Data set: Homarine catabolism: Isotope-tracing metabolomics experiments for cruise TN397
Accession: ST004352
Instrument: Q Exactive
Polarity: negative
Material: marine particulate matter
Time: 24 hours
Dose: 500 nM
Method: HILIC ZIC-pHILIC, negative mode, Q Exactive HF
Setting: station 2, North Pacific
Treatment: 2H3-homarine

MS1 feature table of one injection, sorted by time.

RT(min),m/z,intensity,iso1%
9.91,96.9210,8.2e4,-
9.91,412.1478,6.2e4,-
9.91,93.0196,4.3e4,-
9.92,129.8920,8.5e4,-
9.92,452.1376,6.0e4,-
9.95,168.0329,4.9e4,-
9.97,450.1404,1.7e5,27
9.97,105.0183,6.1e4,-
10.00,144.9691,1.1e5,-
10.01,248.0535,2.1e5,-
10.01,162.0956,1.4e5,-
10.03,61.0166,2.3e5,-
10.03,179.0224,4.6e4,-
10.04,149.0452,1.2e5,-
10.04,168.0605,5.7e4,-
10.06,143.0454,1.3e5,-
10.06,253.0931,5.0e4,-
10.07,289.0700,3.4e5,14
10.07,202.0404,1.2e5,-
10.07,463.9878,4.3e4,-
10.09,155.0107,1.8e5,-
10.09,166.0635,1.6e5,-
10.09,204.0374,8.9e4,-
10.10,96.9210,7.9e4,-
10.12,61.0170,2.2e5,-
10.12,164.0380,4.3e4,-
10.13,91.0291,4.0e5,-
10.15,130.0401,3.2e5,9
10.15,135.0668,9.9e4,-
10.15,158.0465,6.4e4,-
10.15,190.0730,5.6e4,-
10.15,179.0569,5.4e4,-
10.15,137.0459,4.7e4,-
10.15,188.0573,4.6e4,-
10.15,151.0617,4.5e4,-
10.15,94.0400,4.5e4,-
10.16,277.0865,5.4e4,-
10.16,174.0248,4.6e4,-
10.16,99.0077,4.3e4,-
10.20,119.0605,5.0e4,-
10.20,117.0199,4.1e4,-
10.21,167.0125,3.6e5,-
10.21,129.8920,9.1e4,-
10.24,74.9390,3.9e5,-
10.24,187.0610,1.4e5,-
10.24,99.0188,9.7e4,-
10.26,110.9250,2.8e5,16
10.27,89.9686,3.6e5,-
10.27,61.0007,1.4e5,-
10.29,61.0166,2.4e5,-
10.32,61.0175,1.9e5,-
10.32,196.0742,4.4e4,-
10.33,89.9685,3.7e5,5
10.35,140.0013,4.1e4,-
10.37,250.0489,6.7e4,-
10.38,108.9187,1.3e5,-
10.38,61.0011,1.1e5,-
10.41,327.1202,9.1e4,-
10.41,99.0188,8.6e4,-
10.41,245.1144,7.1e4,-
10.48,112.9982,1.5e5,-
10.48,499.6569,4.2e4,-
10.48,492.4873,4.1e4,-
10.51,80.0243,1.2e5,-
10.51,99.0188,8.9e4,-
10.51,131.0008,5.6e4,-
10.51,116.0010,5.5e4,-
10.51,272.1086,4.3e4,-
10.52,127.0503,1.1e5,-
10.52,167.0204,1.0e5,-
10.52,225.0168,4.8e4,-
10.54,110.9250,2.7e5,-
10.54,191.0565,4.2e4,-
10.55,145.0688,1.9e5,-
10.55,331.4801,7.0e4,-
10.55,110.9158,6.0e4,-
10.55,306.0885,5.6e4,-
10.57,270.1118,8.7e4,-
10.57,165.0398,5.2e4,-
10.57,384.4836,4.4e4,-
10.57,599.4926,4.3e4,-
10.58,154.0267,7.0e4,-
10.60,513.9961,4.7e4,-
10.62,110.9250,2.9e5,-
10.62,99.0188,9.3e4,-
10.63,145.0689,3.2e5,-
10.63,106.9217,1.7e5,-
10.63,203.0558,1.5e5,-
10.63,160.0608,1.3e5,-
10.63,409.9864,1.2e5,43
10.63,570.9931,4.3e4,-
10.63,694.0028,4.3e4,-
10.65,119.0895,1.7e5,-
10.65,330.4816,1.4e5,-
10.65,299.9859,1.3e5,-
10.65,127.9424,9.1e4,-
10.65,517.9902,8.3e4,-
10.65,408.9877,7.1e4,-
10.65,836.0094,6.3e4,-
10.65,382.4865,6.2e4,-
10.65,490.4901,6.2e4,-
10.65,623.9968,5.1e4,-
10.65,383.4849,4.8e4,-
10.66,277.0932,1.8e5,-
10.66,329.4831,1.7e5,-
10.66,621.9987,8.3e4,-
10.66,327.4861,6.9e4,-
10.66,622.9979,5.6e4,-
10.66,353.9877,5.2e4,-
10.66,695.3338,4.1e4,-
10.68,328.4845,1.6e5,-
10.68,461.9917,7.5e4,-
10.68,598.4939,4.8e4,-
10.68,569.9941,4.4e4,-
10.69,61.0011,7.2e4,-
10.69,345.1309,4.6e4,-
10.71,197.9728,4.2e5,-
10.71,125.9454,2.4e5,-
10.71,462.9900,2.1e5,34
10.71,355.9847,1.1e5,-
10.71,199.9698,9.8e4,-
10.71,358.9804,8.3e4,-
10.71,624.9952,6.4e4,60
10.71,597.4957,6.4e4,-
10.71,332.4788,5.7e4,-
10.71,595.4978,5.3e4,-
10.72,144.9691,3.4e5,-
10.72,123.9483,2.5e5,-
10.72,303.9800,2.2e5,-
10.72,250.9765,1.6e5,-
10.72,356.9833,1.6e5,-
10.72,354.9862,1.6e5,-
10.72,91.9656,1.0e5,-
10.72,305.9771,1.0e5,-
10.72,489.4914,1.0e5,-
10.72,407.9893,1.0e5,-
10.72,357.9818,8.6e4,-
10.72,515.9931,8.2e4,50
10.72,436.4881,6.7e4,-
10.72,596.4966,6.5e4,-
10.72,435.4896,6.1e4,-
10.72,252.9736,5.5e4,-
10.72,491.4886,5.2e4,-
10.72,488.4934,4.8e4,-
10.74,301.9829,2.5e5,-
10.74,108.9187,1.7e5,-
10.74,246.9824,1.3e5,-
10.74,460.9929,1.3e5,-
10.74,466.9841,6.5e4,-
10.74,543.4929,4.3e4,-
10.76,148.8629,5.2e4,-
10.79,118.0499,2.7e5,-
10.79,174.0766,1.5e5,-
10.79,191.0193,6.2e4,-
10.80,291.0670,4.6e5,12
10.82,110.9250,4.6e5,13
10.82,144.8689,1.6e5,-
10.82,128.8997,8.8e4,-
10.83,94.9240,3.7e5,-
10.83,146.8659,1.6e5,-
10.83,305.0882,1.6e5,-
10.83,126.9026,1.2e5,-
10.83,172.0277,1.2e5,-
10.83,99.0187,9.7e4,-
10.83,94.9560,7.7e4,-
10.83,114.9193,7.6e4,-
10.85,134.8826,1.4e5,-
10.85,189.0877,9.0e4,-
10.85,232.9247,8.3e4,-
10.85,162.0776,7.5e4,-
10.85,112.9845,7.2e4,-
10.85,100.9700,6.8e4,-
10.87,155.9104,3.7e5,-
10.87,157.9074,2.8e5,-
10.87,217.9299,2.3e5,-
10.87,219.9270,2.2e5,-
10.87,132.9534,1.3e5,-
10.87,286.9122,1.2e5,-
10.87,159.9047,8.6e4,-
10.87,330.9194,8.0e4,-
10.87,219.0454,6.6e4,-
10.87,288.9093,6.1e4,-
10.87,312.9088,5.1e4,-
10.88,134.8937,4.7e5,-
10.88,92.9588,2.3e5,13
10.88,217.0482,2.0e5,-
10.88,136.8908,1.8e5,-
10.88,253.0931,1.7e5,-
10.88,108.9364,9.6e4,-
10.88,181.9655,9.5e4,-
10.88,214.0797,7.6e4,-
10.88,132.8669,7.6e4,-
10.88,135.8939,4.7e4,-
10.88,96.9513,4.3e4,-
10.90,61.1152,2.2e5,-
10.90,209.9340,1.1e5,-
10.90,107.0370,6.8e4,-
10.90,193.0726,5.8e4,-
10.90,179.0564,5.1e4,-
10.91,169.8334,7.1e4,-
